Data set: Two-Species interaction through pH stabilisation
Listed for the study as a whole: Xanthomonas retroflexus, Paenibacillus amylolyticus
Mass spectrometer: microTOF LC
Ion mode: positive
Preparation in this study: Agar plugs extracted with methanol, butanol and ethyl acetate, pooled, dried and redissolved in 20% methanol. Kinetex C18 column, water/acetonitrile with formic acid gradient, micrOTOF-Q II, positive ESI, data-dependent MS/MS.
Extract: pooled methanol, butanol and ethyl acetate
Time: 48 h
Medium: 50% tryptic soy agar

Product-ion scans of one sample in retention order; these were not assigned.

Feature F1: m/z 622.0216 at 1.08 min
245.9365   2,
269.9417   2,
287.9537   2,
289.9504   4,
331.9551   2,
351.9603   4,
353.9499   2,
393.9765   7,
413.9744   4,
415.9730   3,
455.9897   4,
475.9920   4,
477.9902   5,
540.0084   16,
541.0083   3,
558.0167   5,
622.0308   100

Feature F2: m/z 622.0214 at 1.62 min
267.9426   2,
269.9435   3,
287.9511   2,
290.9312   2,
329.9619   2,
331.9570   4,
333.9506   2,
351.9592   3,
393.9692   5,
413.9774   2,
415.9706   2,
455.9849   4,
475.9921   6,
477.9846   8,
540.0053   18,
541.0123   3,
558.0142   7,
622.0295   100

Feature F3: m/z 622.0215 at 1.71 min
269.9386   2,
287.9491   2,
289.9503   2,
331.9554   3,
349.9658   2,
351.9609   2,
352.9473   2,
373.9731   2,
393.9705   4,
413.9760   4,
415.9765   2,
455.9869   4,
475.9931   3,
477.9896   6,
540.0067   19,
541.0098   3,
558.0216   7,
622.0297   100

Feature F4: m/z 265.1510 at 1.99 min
103.0542   14,
116.0727   4,
120.0810   100,
121.0836   17

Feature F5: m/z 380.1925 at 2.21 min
112.0859   5,
130.0501   12,
141.1010   4,
147.0768   5,
155.0837   6,
183.1278   17,
195.0784   5,
200.1524   16,
213.0889   14,
227.1142   15,
255.1113   20,
272.1376   100,
273.1386   13,
315.1793   51,
316.1786   9,
358.1616   5,
375.1820   35,
376.1797   7

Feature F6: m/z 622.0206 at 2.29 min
127.0865   20,
155.0823   18,
171.0791   15,
189.0860   16,
197.1273   17,
244.1292   15,
269.9416   15,
331.9555   26,
351.9663   19,
393.9756   33,
413.9760   30,
415.9728   25,
455.9919   27,
475.9932   28,
477.9888   59,
540.0084   100,
541.0153   16,
558.0167   41

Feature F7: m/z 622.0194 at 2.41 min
155.0851   16,
171.0768   14,
244.1335   48,
289.9431   16,
290.9328   13,
331.9558   13,
341.1849   35,
351.9674   21,
373.9692   13,
393.9775   30,
413.9785   26,
415.9715   18,
455.9879   22,
475.9964   32,
477.9909   45,
540.0126   100,
541.0056   22,
558.0178   39

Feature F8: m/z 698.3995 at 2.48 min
143.1178   6,
171.1110   7,
183.1503   40,
199.1086   9,
211.1463   44,
215.1411   8,
217.1205   66,
268.1676   20,
294.1832   20,
312.1940   100,
313.1966   16,
318.1679   41,
319.1710   6,
383.2316   15,
482.2975   7,
510.2917   7,
528.3037   28,
529.3075   6

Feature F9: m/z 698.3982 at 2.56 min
143.1165   11,
155.0828   12,
171.0888   13,
183.1494   42,
187.1029   12,
199.1078   12,
211.1460   48,
212.1423   14,
215.1436   10,
217.1197   70,
268.1658   25,
294.1814   21,
312.1933   100,
313.1979   20,
318.1670   53,
365.2212   10,
383.2284   17,
528.3023   32

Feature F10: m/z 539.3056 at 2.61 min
127.0878   50,
155.0821   100,
156.0853   11,
183.1497   21,
211.1457   20,
212.1118   12,
215.1404   94,
216.1395   14,
229.1578   10,
240.1719   18,
244.1334   14,
250.1576   30,
268.1645   19,
272.1632   68,
279.1371   9,
312.1934   11,
325.1884   23,
539.3134   10

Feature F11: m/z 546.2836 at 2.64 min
116.0710   7,
136.0758   11,
143.1174   8,
171.1080   3,
233.1302   100,
234.1323   12,
261.1259   38,
262.1284   9,
268.1666   5,
279.1357   17,
280.1374   3,
376.1880   8

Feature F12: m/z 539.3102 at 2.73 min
127.0873   42,
155.0827   85,
183.1500   20,
211.1458   9,
212.1046   9,
215.1409   100,
216.1432   11,
240.1715   17,
244.1309   9,
250.1570   23,
254.1529   7,
255.1396   7,
268.1677   15,
272.1625   75,
273.1642   14,
297.1919   12,
325.1887   23,
427.2549   15
